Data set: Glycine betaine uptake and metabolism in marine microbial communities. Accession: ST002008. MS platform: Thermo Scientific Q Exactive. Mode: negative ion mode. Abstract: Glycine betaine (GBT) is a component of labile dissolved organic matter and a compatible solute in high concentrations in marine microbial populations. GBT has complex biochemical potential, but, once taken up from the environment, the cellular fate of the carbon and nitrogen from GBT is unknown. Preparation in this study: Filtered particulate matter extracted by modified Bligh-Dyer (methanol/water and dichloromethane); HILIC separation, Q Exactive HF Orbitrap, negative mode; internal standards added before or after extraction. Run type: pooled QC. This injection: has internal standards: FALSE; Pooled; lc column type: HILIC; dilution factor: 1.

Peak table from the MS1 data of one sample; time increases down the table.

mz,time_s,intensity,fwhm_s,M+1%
114.0186,507,2.3e5,57,-
175.0620,507,1.7e5,11,-
146.0715,507,1.6e5,15,-
96.0080,507,1.2e5,7,-
125.8988,507,1.1e5,17,-
137.0348,507,1.1e5,7,-
145.0511,508,6.6e5,9,-
136.0507,508,3.3e5,9,-
134.0350,508,3.0e5,9,-
61.0269,508,2.6e5,20,-
111.0553,508,1.9e5,12,-
122.0349,508,1.8e5,11,-
138.0663,508,1.6e5,10,-
172.0623,508,1.1e5,9,-
80.0105,508,9.2e4,4,-
151.0253,510,5.8e5,31,-
92.0242,510,5.0e5,10,-
164.0346,510,2.1e5,49,-
124.0507,510,1.9e5,17,-
184.9267,510,1.7e5,15,-
188.0924,510,1.6e5,30,-
208.0613,510,1.5e5,22,-
165.0775,510,1.1e5,7,-
121.0397,510,1.1e5,8,-
134.8641,511,5.3e5,89,-
256.0597,511,1.5e5,15,-
137.8909,511,1.3e5,14,-
61.0040,514,2.3e5,21,-
60.9784,514,2.1e5,24,-
72.0079,514,1.1e5,34,-
129.0912,514,9.6e4,36,-
199.1700,515,1.2e5,10,-
270.7983,515,1.0e5,17,-
246.8065,516,8.6e4,6,-
110.0349,517,8.5e4,6,-
110.9249,518,2.1e5,16,-
116.9275,519,7.1e5,4,-
164.8388,519,6.6e5,4,-
132.8993,519,5.9e5,6,-
162.8417,519,4.8e5,4,-
121.0510,519,4.4e5,5,-
131.0354,519,4.1e5,8,-
133.0510,519,3.2e5,7,-
177.8594,519,2.3e5,6,-
180.8590,519,2.0e5,40,-
178.8583,519,1.6e5,19,-
96.9589,519,1.5e5,7,-
189.0775,519,1.5e5,12,-
174.8603,519,1.5e5,20,-
176.8583,519,1.3e5,27,-
92.0494,519,1.1e5,18,-
161.0458,519,7.6e4,11,-
87.0188,519,6.8e4,17,-
171.0669,520,3.6e5,7,-
89.0233,521,1.4e5,29,-
145.0511,522,5.5e5,11,-
157.0512,522,3.3e5,10,-
163.0617,522,3.1e5,12,-
136.8621,522,3.0e5,81,-
198.0781,522,2.4e5,8,-
175.0620,522,2.1e5,8,-
210.9314,522,2.0e5,32,-
172.0623,522,1.8e5,8,-
144.0558,522,1.4e5,9,-
286.9123,522,1.4e5,22,-
225.0892,522,1.4e5,8,-
242.1038,522,5.9e4,9,-
134.8826,523,4.7e5,46,-
96.9210,523,2.7e5,54,-
61.0096,523,1.5e5,26,-
306.9312,523,1.2e5,6,-
108.9364,523,9.2e4,10,-
150.0413,524,7.1e5,13,-
61.0174,524,4.1e5,8,-
208.9343,524,3.2e5,25,-
191.0128,524,1.7e5,12,-
304.9334,524,1.3e5,12,-
156.9969,524,1.2e5,26,-
60.9735,524,8.6e4,11,-
210.8421,524,7.3e4,11,-
132.8669,524,8.6e5,66,-
189.0157,524,3.9e5,14,-
115.0390,524,1.1e5,24,-
136.0121,525,1.6e5,11,-
268.8013,525,1.4e5,29,-
208.8447,525,8.1e4,6,-
186.0183,526,1.8e5,13,-
150.8858,526,1.8e5,27,-
257.9393,526,1.5e5,38,-
125.0347,526,9.1e4,6,-
262.7844,526,5.5e4,9,-
98.9729,527,7.7e4,9,-
61.0009,528,8.6e5,9,-
212.9479,528,1.5e5,27,-
74.0235,530,9.7e4,24,-
60.9568,531,1.7e5,27,-
60.9793,531,1.3e5,26,-
137.8910,531,1.0e5,16,-
232.9247,531,7.9e4,8,-
137.9396,532,1.1e5,30,-
202.8280,533,6.9e4,7,-
65.0134,534,3.7e5,5,-
246.0573,534,3.2e5,74,-
136.0507,534,2.6e5,15,-
110.0349,534,1.9e5,5,-
68.0130,534,1.9e5,25,-
95.0240,534,1.4e5,37,-
81.0446,534,1.4e5,17,-
96.0080,534,9.6e4,23,-
92.0494,534,7.9e4,25,-
156.9111,534,7.2e4,8,-
61.0047,535,1.1e5,7,-
182.8610,535,5.9e4,14,-
60.8694,536,3.9e5,12,-
61.9981,537,1.8e5,22,-
201.1129,537,1.3e5,12,-
94.9559,537,4.9e4,6,-
60.8696,538,3.3e5,10,-
112.9982,538,2.6e5,72,-
60.9832,539,7.3e5,36,-
178.8584,539,9.1e4,11,-
145.0511,540,4.4e5,17,-
118.0400,540,2.2e5,10,-
133.0510,540,1.9e5,20,-
150.0664,540,1.8e5,7,-
147.0667,540,1.5e5,10,-
189.0776,540,1.2e5,9,-
137.0348,540,1.1e5,15,-
121.0397,540,7.3e4,6,-
185.0825,540,7.3e4,6,-
128.0344,540,7.3e4,22,-
161.0457,540,7.2e4,6,-
90.0086,540,7.1e4,8,-
216.0891,540,6.4e4,7,-
171.0670,541,3.0e5,7,-
121.0509,541,2.6e5,7,-
157.0512,541,2.3e5,7,-
148.0508,541,1.9e5,20,-
152.0015,541,1.1e5,31,-
146.0715,541,9.7e4,16,-
133.0398,541,7.6e4,7,-
125.0347,541,7.2e4,10,-
100.0393,541,6.2e4,5,-
65.9972,543,1.2e5,30,-
172.0277,543,8.7e4,6,-
111.0189,543,6.3e4,39,-
60.8695,544,2.5e5,7,-
289.0699,544,9.8e4,11,-
177.8593,544,7.6e4,38,-
199.1700,544,6.9e4,11,-
96.9764,546,1.0e5,7,-
123.0077,546,5.0e4,9,-
239.1057,546,4.6e4,13,-
188.0925,547,6.0e4,6,-
248.0532,549,1.5e5,56,-
196.0644,549,8.6e4,39,-
61.0359,550,9.7e4,18,-
141.0006,550,6.8e4,8,-
270.1116,550,6.1e4,11,-
210.0592,551,9.6e4,29,-
146.0238,551,4.0e4,7,-
173.0815,552,1.3e5,14,-
90.0085,552,1.2e5,9,-
93.0082,552,1.2e5,14,-
172.0622,552,1.1e5,4,-
198.0781,552,1.1e5,9,-
144.0558,552,1.1e5,13,-
210.0782,552,8.8e4,11,-
183.0670,552,8.1e4,7,-
202.0731,552,8.1e4,17,-
187.0617,552,6.3e4,18,-
137.8909,552,5.3e4,8,-
121.0397,552,5.2e4,9,-
173.0461,552,5.2e4,21,-
185.0825,552,4.0e4,6,-
161.0457,552,5.0e4,10,-
152.9950,553,2.7e5,13,-
256.0594,553,3.7e4,9,-
138.8593,555,6.3e4,5,-
182.8612,555,5.5e4,6,-
107.0371,555,3.9e4,11,-
60.9833,556,5.1e5,10,-
284.2681,556,7.3e4,27,-
156.9111,556,4.8e4,13,-
96.0556,556,4.0e4,9,-
217.1080,557,8.3e4,12,-
161.0825,557,3.7e4,18,-
108.0192,558,6.6e4,23,-
84.0191,558,4.5e4,13,-
125.0345,560,8.0e4,7,-
111.0553,560,5.6e4,20,-
124.1209,560,5.0e4,15,-
172.0276,562,8.2e4,8,-
96.0080,562,5.7e4,22,-
250.0489,562,4.5e4,22,-
129.0547,562,4.2e4,7,-
100.0393,562,4.0e4,12,-
127.0754,563,1.2e5,14,-
185.0102,563,3.8e4,13,-
115.0139,563,3.7e4,17,-
171.0657,564,3.6e5,14,11
412.1477,564,6.7e4,10,-
188.0924,565,1.0e5,26,-
303.9799,565,9.1e4,26,-
114.9193,565,8.8e4,34,-
318.0613,565,6.3e4,11,-
138.8592,565,4.1e4,7,-
346.8724,565,3.8e4,5,-
328.4849,567,5.4e4,12,-
193.0502,567,4.9e4,19,-
157.0116,567,4.0e4,12,-
96.9209,568,1.7e5,5,-
330.4818,568,6.9e4,10,-
288.8773,568,4.3e4,10,-
142.9720,569,4.1e5,15,-
144.9691,569,1.6e5,14,-
123.9483,569,1.2e5,19,-
462.9902,569,7.7e4,11,-
149.0452,569,6.5e4,30,-
199.1699,569,5.5e4,21,-
356.9835,569,5.4e4,9,-
282.0848,569,4.2e4,6,-
409.9861,569,3.9e4,13,-
74.9390,570,3.0e5,22,-
197.9728,570,2.1e5,22,-
125.9453,570,9.6e4,22,-
91.9655,570,4.7e4,9,-
244.0827,571,8.4e5,13,12
60.9669,571,3.7e5,5,-
87.9715,571,3.0e5,19,-
179.0344,571,5.6e4,10,-
182.8609,571,4.4e4,12,-
311.1692,571,4.0e4,12,-
195.9757,572,4.2e5,19,-
187.0970,572,3.1e5,13,-
126.9026,572,1.6e5,41,-
106.9216,572,6.5e4,11,-
140.9749,573,4.1e5,20,-
61.0006,573,4.1e5,11,-
193.9786,573,4.0e5,19,-
89.9685,573,2.5e5,20,-
301.9829,573,1.2e5,9,-
250.9764,573,9.6e4,9,-
246.9823,573,8.2e4,16,-
299.9857,573,6.7e4,15,-
138.0663,573,6.2e4,15,-
354.9864,573,6.1e4,10,-
161.0456,573,5.7e4,13,-
108.9187,573,5.6e4,23,-
464.9870,573,5.6e4,11,-
121.0396,573,4.6e4,9,-
407.9896,573,4.2e4,6,-
99.9246,573,3.8e4,10,-
97.9720,574,1.9e5,62,-
113.9228,575,4.9e4,12,-
88.0392,575,4.0e4,8,-
110.9249,576,3.9e5,53,-
111.9257,576,7.0e4,12,-
69.0082,576,5.0e4,5,-
239.1062,576,2.7e4,12,-
98.9729,577,1.2e5,49,-
216.0988,578,9.6e4,7,-
146.8659,579,4.7e5,15,-
112.9845,579,1.8e5,51,-
152.9950,579,9.5e4,4,-
99.9690,579,8.3e4,50,-
144.8688,580,4.4e5,63,-
112.9221,580,3.4e5,50,-
148.8629,580,1.9e5,8,-
117.0183,580,8.0e4,5,-
135.0289,580,7.1e4,7,-
180.0660,580,5.6e4,7,-
92.9588,580,2.0e5,14,-
108.9363,580,1.1e5,10,-
286.9123,580,1.0e5,5,-
94.9559,580,8.9e4,7,-
204.8251,580,7.8e4,6,-
132.8669,582,6.8e5,22,-
134.8826,582,6.3e5,6,-
289.0699,582,9.3e4,9,-
247.9409,582,7.3e4,4,-
136.8907,583,5.3e5,10,-
159.9047,583,2.7e5,3,-
215.0326,583,2.6e5,8,-
208.9343,583,2.4e5,6,-
146.0238,583,9.3e4,9,-
210.9315,583,7.1e4,6,-
169.8334,583,6.1e5,6,-
184.0068,583,4.3e5,81,-
135.8938,583,2.1e5,11,-
150.0664,583,2.0e5,6,-
182.9296,583,2.0e5,3,-
256.2366,583,1.3e5,14,-
122.0349,583,1.3e5,10,-
95.0240,583,1.1e5,9,-
172.8298,583,7.5e4,4,-
167.8360,584,5.1e5,6,-
171.8309,584,3.4e5,6,-
61.0269,584,2.4e5,7,-
227.9811,584,1.6e5,8,-
170.8327,584,1.1e5,8,-
346.8721,585,2.4e5,13,-
61.0040,586,3.0e5,21,-
116.9334,586,1.5e5,13,-
61.0165,587,4.5e5,7,-
214.0805,587,1.9e5,34,-
166.0536,588,5.6e5,70,-
60.9781,588,2.0e5,26,-
129.0912,588,1.6e5,48,-
60.9668,589,7.6e5,13,-
78.9177,589,1.4e5,21,-
116.9275,590,5.9e5,28,-
246.9300,590,1.8e5,41,-
171.1384,590,1.5e5,32,-
189.0773,590,1.4e5,17,-
89.0232,590,1.3e5,10,-
125.8991,590,9.9e4,7,-
60.8695,591,7.1e5,27,-
61.0174,591,5.3e5,14,-
60.9571,591,2.6e5,9,-
141.0007,591,1.1e5,6,-
91.0290,592,5.0e5,27,-
123.0554,592,4.1e5,17,-
115.0754,592,3.9e5,41,-
163.0618,592,3.5e5,4,-
186.0780,592,2.5e5,22,-
81.0446,592,2.3e5,30,-
110.0349,592,2.1e5,10,-
182.0314,592,2.1e5,17,-
289.0699,592,2.1e5,10,-
133.0510,592,2.1e5,12,-
95.0240,592,1.8e5,16,-
138.0663,592,1.7e5,22,-
187.0611,592,1.4e5,12,-
61.0268,593,2.6e5,11,-
134.0351,593,2.5e5,30,-
348.8699,593,1.9e5,13,-
293.1762,593,1.4e5,18,-
103.9978,593,1.4e5,17,-
61.0270,595,2.7e5,10,-
74.0235,595,2.0e5,12,-
87.0440,596,3.6e5,77,-
65.0134,596,2.7e5,18,-
143.1068,596,2.7e5,43,-
122.0348,596,2.2e5,15,-
254.0963,596,2.0e5,8,-
100.0393,596,9.5e4,12,-
255.2332,597,5.5e5,123,-
96.0556,597,9.6e4,7,-
283.2645,598,4.0e5,177,-
133.0510,599,2.3e5,13,-
147.0668,599,2.1e5,18,-
107.0240,599,2.0e5,30,-
124.0506,599,1.5e5,32,-
129.0183,601,6.5e5,14,-
145.0511,601,6.1e5,12,-
60.9785,601,2.6e5,6,-
249.9704,601,1.8e5,55,-
112.9845,601,1.1e5,8,-
71.0127,602,7.3e5,15,-
125.8989,602,1.1e5,17,-
122.9665,602,1.1e5,7,-
161.0454,602,8.1e4,16,-
123.9011,603,3.6e5,32,-
131.0354,603,3.3e5,10,-
150.0665,603,2.3e5,22,-
203.0924,603,2.2e5,14,-
172.9762,603,1.6e5,44,-
100.0029,603,1.2e5,11,-
222.9147,603,1.1e5,17,-
189.0775,603,1.1e5,6,-
132.0558,604,8.4e5,12,-
121.0509,604,3.8e5,5,-
120.0557,604,3.8e5,5,-
130.0401,604,3.5e5,8,-
118.0400,604,3.3e5,5,-
157.0512,604,2.9e5,10,-
171.0668,604,2.8e5,8,-
105.0447,604,2.8e5,23,-
159.0667,604,2.3e5,14,-
107.0433,604,2.3e5,16,-
146.0715,604,1.6e5,5,-
85.0283,605,2.2e5,33,-
61.0018,606,6.1e5,5,-
238.9486,606,1.9e5,40,-
74.0235,606,1.6e5,5,-
97.0396,606,1.4e5,17,-
180.9575,607,3.2e5,39,-
61.0267,607,2.6e5,6,-
194.9054,607,9.9e4,15,-
116.9333,607,1.3e5,13,-
167.0569,608,1.8e5,17,-
102.0549,608,1.7e5,42,-
149.0453,608,1.1e5,14,-
60.9668,609,8.3e5,5,-
78.9176,609,1.1e5,8,-
103.9979,610,1.5e5,7,-
72.0079,611,1.9e5,17,-
101.0345,612,1.1e5,34,-
173.0814,614,3.6e5,11,-
